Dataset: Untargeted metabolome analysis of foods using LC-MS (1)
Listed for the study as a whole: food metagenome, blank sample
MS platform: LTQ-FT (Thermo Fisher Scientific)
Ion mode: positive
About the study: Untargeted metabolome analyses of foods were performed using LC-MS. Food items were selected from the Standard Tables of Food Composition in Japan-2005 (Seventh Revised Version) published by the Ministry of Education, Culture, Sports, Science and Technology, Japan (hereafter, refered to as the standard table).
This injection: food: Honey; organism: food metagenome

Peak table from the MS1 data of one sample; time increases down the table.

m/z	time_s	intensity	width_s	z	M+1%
556.363	1519	3.9e4	34	-	-
456.185	1519	3.4e4	38	-	-
472.180	1519	3.1e4	42	-	-
1120.611	1519	2.4e4	67	-	-
967.417	1523	2.9e4	62	-	-
323.098	1523	1.7e4	49	-	-
614.742	1534	3.2e4	34	-	-
673.217	1534	2.5e4	95	-	-
733.291	1538	7.3e4	19	-	-
562.949	1538	3.6e4	38	-	-
518.833	1538	2.1e4	25	-	-
186.075	1538	1.6e4	22	-	-
655.196	1538	1.4e4	15	-	-
843.092	1542	4.4e4	22	-	-
560.319	1542	2.5e4	25	-	-
691.257	1542	2.5e4	22	-	-
308.106	1549	1.5e4	36	-	-
832.300	1552	3.3e4	57	-	-
613.688	1552	2.6e4	27	-	-
839.165	1552	2.1e4	19	-	-
1036.317	1556	6.5e4	32	1	49
656.275	1556	4.1e4	32	-	-
262.091	1556	1.1e4	26	-	-
1006.351	1558	3.3e4	16	-	-
959.673	1558	2.5e4	31	-	-
328.088	1558	1.1e4	25	-	-
328.198	1561	1.6e4	26	-	-
709.188	1564	2.5e4	12	-	-
405.096	1564	1.7e4	22	-	-
328.181	1564	1.7e4	33	-	-
183.085	1564	8.8e3	28	-	-
367.123	1573	1.4e4	13	-	-
529.203	1577	3.6e4	24	-	-
472.180	1581	5.7e4	38	-	-
610.564	1581	4.3e4	85	-	-
460.362	1581	4.2e4	21	-	-
682.255	1581	3.7e4	14	-	-
560.323	1581	3.7e4	48	-	-
556.362	1584	5.1e4	53	1	41
712.214	1584	4.1e4	21	-	-
563.833	1584	2.7e4	145	-	-
612.644	1588	6.3e4	44	-	-
964.820	1588	5.3e4	54	-	-
562.951	1588	5.0e4	31	-	-
614.738	1588	4.9e4	112	-	-
517.715	1588	4.3e4	128	-	-
747.083	1588	3.8e4	100	-	-
1124.112	1588	3.6e4	46	-	-
962.236	1591	6.3e4	46	-	-
550.164	1591	6.3e4	19	-	-
750.199	1591	5.7e4	104	-	-
561.193	1591	4.7e4	30	-	-
677.019	1591	4.2e4	117	-	-
1127.640	1591	3.6e4	56	-	-
519.209	1594	5.4e4	67	-	-
516.971	1594	2.9e4	21	-	-
557.363	1597	1.9e4	25	-	-
532.273	1600	6.7e4	36	-	-
474.196	1608	2.9e4	22	-	-
487.165	1608	2.4e4	218	-	-
457.217	1608	2.3e4	25	-	-
265.091	1612	2.4e4	118	-	-
221.065	1612	1.3e4	122	-	-
1120.611	1620	1.9e4	63	-	-
675.752	1623	1.7e4	58	-	-
353.107	1623	1.7e4	114	-	-
323.097	1623	1.2e4	154	-	-
343.123	1626	4.0e4	184	-	-
183.086	1626	1.2e4	26	-	-
253.070	1626	7.9e3	33	-	-
384.110	1626	5.4e3	27	-	-
223.081	1630	1.2e4	54	-	-
298.061	1634	3.0e4	272	-	-
610.562	1634	1.4e4	32	-	-
308.105	1634	1.0e4	134	-	-
360.149	1638	3.1e4	181	-	-
488.167	1638	7.9e3	51	-	-
367.149	1642	2.5e4	24	-	-
405.097	1642	1.3e4	131	-	-
217.070	1642	1.3e4	114	-	-
287.075	1642	6.7e3	147	-	-
262.129	1646	1.0e4	28	-	-
441.189	1646	8.9e3	24	-	-
380.107	1650	1.1e4	147	-	-
259.081	1650	1.0e4	208	-	-
1127.640	1650	1.0e4	52	-	-
342.139	1654	3.7e4	269	-	-
388.093	1654	1.9e4	158	-	-
522.204	1654	1.3e4	48	-	-
649.223	1654	8.5e3	24	-	-
287.219	1654	6.8e3	37	-	-
385.091	1658	5.7e4	396	-	-
298.128	1658	3.1e4	28	-	-
262.092	1658	1.1e4	161	-	-
839.164	1658	9.8e3	44	-	-
251.076	1658	5.7e3	29	-	-
198.097	1662	1.8e4	234	-	-
547.143	1666	9.2e3	92	-	-
195.087	1666	7.6e3	151	-	-
370.168	1666	7.0e3	40	-	-
367.196	1670	2.8e4	36	-	-
296.113	1670	1.9e4	20	-	-
205.070	1670	9.9e3	81	-	-
565.153	1670	8.0e3	33	-	-
1124.091	1674	1.5e4	44	-	-
240.107	1674	1.1e4	93	-	-
365.190	1678	8.8e3	40	-	-
614.735	1683	1.8e4	40	-	-
385.197	1683	1.5e4	20	-	-
383.145	1683	9.4e3	67	-	-
220.118	1686	4.3e4	28	-	-
384.149	1686	2.0e4	170	-	-
505.175	1686	1.5e4	101	-	-
261.096	1686	1.3e4	192	-	-
237.096	1686	7.9e3	108	-	-
384.114	1690	3.7e4	19	-	-
290.075	1694	1.9e4	76	-	-
748.641	1694	1.5e4	48	-	-
565.150	1694	7.7e3	36	-	-
511.191	1697	1.9e4	44	-	-
222.097	1697	1.0e4	120	-	-
327.047	1702	2.0e4	104	-	-
311.073	1702	1.1e4	100	-	-
386.094	1702	1.0e4	98	-	-
312.130	1706	2.4e4	20	-	-
967.414	1706	1.7e4	35	-	-
324.133	1706	4.9e3	31	-	-
221.092	1710	3.3e4	39	-	-
279.134	1710	1.6e4	20	-	-
491.165	1714	2.1e4	39	-	-
1120.603	1714	1.4e4	42	-	-
305.086	1714	1.1e4	95	-	-
509.178	1714	1.0e4	31	-	-
532.274	1718	2.2e4	39	-	-
587.279	1718	1.6e4	29	-	-
1127.635	1718	1.1e4	16	-	-
287.221	1718	7.9e3	27	-	-
389.177	1722	5.0e4	47	1	25
384.222	1722	4.8e4	35	1	17
755.364	1722	3.1e4	19	-	-
405.152	1722	2.9e4	52	-	-
843.092	1722	2.2e4	36	-	-
354.079	1722	1.7e4	19	-	-
561.192	1722	1.4e4	56	-	-
486.161	1722	9.1e3	15	-	-
306.119	1726	2.8e4	100	-	-
253.091	1726	1.3e4	133	-	-
383.140	1726	7.2e3	27	-	-
262.128	1729	1.5e4	23	-	-
395.200	1729	9.9e3	27	-	-
198.185	1729	7.4e3	104	-	-
253.070	1733	7.8e3	79	-	-
273.096	1733	6.3e3	14	-	-
391.203	1733	4.8e3	23	-	-
403.134	1737	2.1e4	36	-	-
507.160	1741	2.7e4	17	-	-
1104.815	1741	9.5e3	23	-	-
392.283	1750	6.5e3	29	-	-
385.159	1750	6.0e3	21	-	-
511.191	1754	5.9e4	22	-	-
266.102	1754	2.3e4	21	-	-
843.091	1754	2.3e4	45	-	-
460.357	1754	1.3e4	26	-	-
691.256	1754	1.1e4	20	-	-
233.065	1754	4.5e3	21	-	-
241.082	1758	3.3e4	25	-	-
964.823	1758	2.3e4	140	-	-
349.187	1758	1.1e4	49	-	-
547.145	1758	9.7e3	64	-	-
386.096	1762	8.7e3	37	-	-
486.160	1766	2.0e4	15	-	-
675.751	1766	1.3e4	45	-	-
415.048	1770	1.9e4	19	-	-
321.012	1770	1.6e4	19	-	-
324.106	1770	8.0e3	87	-	-
614.737	1773	1.8e4	38	-	-
967.417	1773	1.8e4	32	-	-
747.090	1773	1.7e4	39	-	-
349.139	1777	2.9e4	39	1	26
847.062	1777	1.1e4	43	-	-
691.244	1777	9.0e3	31	-	-
241.071	1777	4.2e3	39	-	-
393.222	1781	3.1e4	35	-	-
318.154	1781	2.4e4	20	-	-
613.692	1781	1.0e4	45	-	-
565.155	1781	8.2e3	31	-	-
649.222	1781	7.0e3	36	-	-
172.170	1781	5.3e3	48	-	-
446.201	1785	3.5e4	55	-	-
228.543	1785	1.7e4	196	-	-
522.202	1785	1.5e4	199	-	-
513.218	1785	1.4e4	27	-	-
542.188	1785	8.1e3	67	-	-
367.123	1785	7.7e3	35	-	-
424.243	1789	4.1e4	42	1	36
179.538	1789	7.8e3	31	-	-
553.258	1797	7.9e3	19	-	-
229.154	1801	1.8e4	39	-	-
959.673	1801	1.5e4	183	-	-
295.101	1801	7.7e3	27	-	-
565.148	1801	7.0e3	23	-	-
205.070	1805	5.9e3	31	-	-
624.265	1808	1.1e4	22	-	-
403.134	1808	9.0e3	27	-	-
837.357	1808	8.2e3	27	-	-
365.104	1808	7.8e3	43	-	-
655.231	1812	1.7e4	64	-	-
392.286	1812	9.5e3	80	-	-
1122.366	1812	8.5e3	35	-	-
562.951	1816	2.1e4	84	-	-
561.188	1816	1.5e4	15	-	-
610.238	1816	1.0e4	53	-	-
415.047	1820	1.2e4	12	-	-
360.149	1824	3.0e4	155	-	-
612.643	1824	2.0e4	176	-	-
507.197	1824	9.9e3	30	-	-
308.113	1828	2.9e4	18	-	-
563.835	1828	1.5e4	87	-	-
168.065	1828	1.2e4	41	-	-
392.290	1828	7.7e3	50	-	-
655.237	1831	1.5e4	73	-	-
322.200	1831	1.0e4	45	-	-
456.197	1834	2.0e4	33	-	-
460.149	1838	2.4e4	14	-	-
517.714	1838	1.8e4	44	-	-
562.069	1838	1.5e4	29	-	-
610.563	1838	1.4e4	256	-	-
613.791	1842	2.7e4	33	-	-
677.019	1842	1.6e4	195	-	-
846.075	1842	1.0e4	60	-	-
1104.809	1842	9.5e3	37	-	-
509.175	1845	4.4e4	15	-	-
561.193	1845	1.6e4	41	-	-
266.138	1845	1.1e4	41	-	-
576.099	1845	1.0e4	55	-	-
424.244	1849	7.5e4	19	1	20
847.069	1849	1.3e4	37	-	-
522.197	1849	1.1e4	52	-	-
287.218	1849	6.0e3	43	-	-
325.210	1853	7.0e3	66	-	-
861.094	1857	1.4e4	24	-	-
381.200	1857	1.2e4	41	-	-
565.158	1857	7.8e3	23	-	-
221.064	1857	7.4e3	33	-	-
479.744	1861	5.7e4	15	-	-
393.223	1861	2.1e4	28	-	-
381.203	1861	1.9e4	32	-	-
861.375	1861	1.3e4	24	-	-
1122.342	1861	1.3e4	31	-	-
391.207	1865	2.9e4	109	-	-
308.170	1865	2.3e4	51	-	-
386.093	1865	7.8e3	72	-	-
614.739	1873	2.2e4	74	-	-
408.164	1873	1.2e4	21	-	-
398.718	1877	5.2e4	17	-	-
229.154	1877	2.1e4	21	-	-
179.538	1877	7.4e3	17	-	-
398.144	1882	1.5e4	53	-	-
642.303	1882	1.4e4	55	-	-
529.245	1886	5.4e4	17	-	-
448.181	1886	3.0e4	109	1	39
551.229	1886	1.9e4	46	-	-
673.216	1886	1.5e4	74	-	-
502.211	1886	1.2e4	25	-	-
385.161	1886	1.0e4	30	-	-
747.084	1890	1.7e4	180	-	-
481.132	1890	1.3e4	41	-	-
642.314	1890	1.2e4	38	-	-
846.061	1890	1.1e4	30	-	-
321.013	1890	6.2e3	38	-	-
507.162	1898	3.7e4	21	-	-
1124.107	1898	1.9e4	29	-	-
560.319	1898	1.5e4	187	-	-
304.103	1898	1.3e4	21	-	-
677.019	1902	1.7e4	124	-	-
436.197	1902	1.5e4	25	-	-
187.133	1907	2.3e4	22	-	-
519.209	1907	1.8e4	200	-	-
861.662	1907	1.0e4	25	-	-
522.205	1907	8.1e3	21	-	-
195.087	1907	6.4e3	97	-	-
292.062	1907	5.1e3	29	-	-
480.253	1911	3.9e4	25	-	-
478.240	1911	1.4e4	99	-	-
454.170	1915	3.9e4	21	-	-
349.138	1915	3.5e4	29	-	-
325.087	1915	6.3e3	21	-	-
294.144	1920	2.0e4	16	-	-
612.645	1920	2.0e4	93	-	-
964.823	1920	2.0e4	47	-	-
321.144	1920	1.8e4	29	-	-
611.242	1920	7.6e3	43	-	-
290.094	1920	6.7e3	74	-	-
615.790	1924	1.1e4	23	-	-
368.273	1924	7.5e3	23	-	-
365.102	1924	6.6e3	35	-	-
443.251	1927	1.6e4	15	-	-
962.240	1931	2.0e4	79	-	-
317.112	1931	1.4e4	15	-	-
521.184	1931	1.1e4	59	-	-
460.150	1934	4.1e4	26	-	-
492.252	1942	1.6e4	78	-	-
287.222	1942	7.2e3	72	-	-
307.168	1946	1.9e4	27	-	-
316.186	1946	1.8e4	40	-	-
492.256	1946	1.5e4	30	-	-
297.040	1946	6.5e3	30	-	-
183.086	1946	5.5e3	19	-	-
393.222	1950	4.8e4	30	-	-
356.133	1950	4.5e4	19	-	-
355.102	1950	2.4e4	30	-	-
516.227	1950	1.9e4	91	-	-
457.216	1950	1.5e4	33	-	-
325.208	1950	5.7e3	44	-	-
436.196	1954	2.6e4	18	-	-
967.418	1954	1.7e4	52	-	-
179.539	1954	9.6e3	33	-	-
349.185	1957	5.2e4	18	-	-
755.368	1957	2.7e4	17	-	-
320.112	1957	2.4e4	26	-	-
750.200	1957	2.2e4	41	-	-
966.109	1957	7.8e3	26	-	-
205.070	1957	6.5e3	60	-	-
529.209	1960	5.5e4	18	-	-
481.191	1964	1.3e4	32	-	-
318.154	1968	6.7e4	44	1	15
463.181	1968	2.4e4	80	-	-
339.084	1968	1.6e4	41	-	-
569.269	1968	1.5e4	18	-	-
625.228	1968	1.2e4	48	-	-
385.163	1968	1.0e4	21	-	-
551.229	1971	1.8e4	54	-	-
546.278	1971	1.2e4	22	-	-
733.336	1975	4.3e4	54	-	-
560.254	1975	1.0e4	28	-	-
247.081	1975	9.8e3	42	-	-
305.087	1975	7.3e3	40	-	-
324.107	1979	1.1e4	21	-	-
405.152	1982	5.4e4	21	-	-
614.740	1982	2.0e4	76	-	-
349.185	1985	4.6e4	21	-	-
866.511	1985	2.2e4	32	-	-
460.358	1985	1.3e4	21	-	-
513.247	1985	1.3e4	43	-	-
563.225	1988	2.9e4	25	-	-
517.716	1988	2.2e4	85	-	-
866.662	1992	3.2e4	48	-	-
964.822	1992	2.4e4	105	-	-
1120.588	1992	1.7e4	25	-	-
1122.333	1992	1.5e4	26	-	-
493.182	1992	1.5e4	47	-	-
409.185	1996	7.3e4	19	-	-
703.290	1996	7.1e4	51	1	32
385.160	1996	5.4e4	22	-	-
747.318	1996	5.3e4	29	-	-
709.264	1996	4.2e4	22	1	37
750.202	1996	2.6e4	50	-	-
188.070	1996	2.5e4	22	-	-
612.643	1996	2.4e4	118	-	-
246.124	1996	2.3e4	26	-	-
561.192	1996	1.8e4	185	-	-
516.971	1996	1.8e4	23	-	-
301.128	1996	1.7e4	22	-	-
511.198	1996	1.5e4	47	-	-
358.089	1996	1.3e4	40	-	-
717.343	2000	4.3e4	26	1	49
318.154	2000	3.4e4	23	-	-
553.275	2000	3.3e4	29	-	-
595.373	2000	3.1e4	32	1	44
715.327	2000	1.7e4	15	-	-
675.313	2000	5.7e3	44	-	-
689.311	2004	2.4e4	19	-	-
316.185	2004	7.4e3	17	-	-
447.175	2011	1.5e4	40	-	-
198.185	2011	1.1e4	271	-	-
509.177	2011	1.0e4	18	-	-
223.081	2011	9.1e3	76	-	-
330.202	2018	3.0e4	18	-	-
481.194	2018	1.2e4	22	-	-
343.200	2018	1.1e4	28	-	-
546.277	2018	1.0e4	22	-	-
889.668	2022	4.6e4	22	-	-
551.229	2022	2.3e4	18	-	-
642.308	2022	2.2e4	19	-	-
349.185	2026	5.2e4	22	-	-
755.364	2026	3.9e4	19	-	-
866.525	2026	2.9e4	19	-	-
544.296	2026	2.6e4	19	-	-
532.275	2026	2.5e4	26	-	-
436.197	2026	2.3e4	22	-	-
366.136	2026	2.1e4	23	-	-
507.206	2026	1.8e4	60	-	-
560.255	2026	1.7e4	37	-	-
516.229	2026	1.5e4	56	-	-
290.075	2026	1.3e4	76	-	-
460.351	2026	1.3e4	60	-	-
481.190	2026	1.2e4	54	-	-
198.097	2026	9.4e3	91	-	-
179.538	2026	9.1e3	59	-	-
251.035	2026	5.9e3	22	-	-
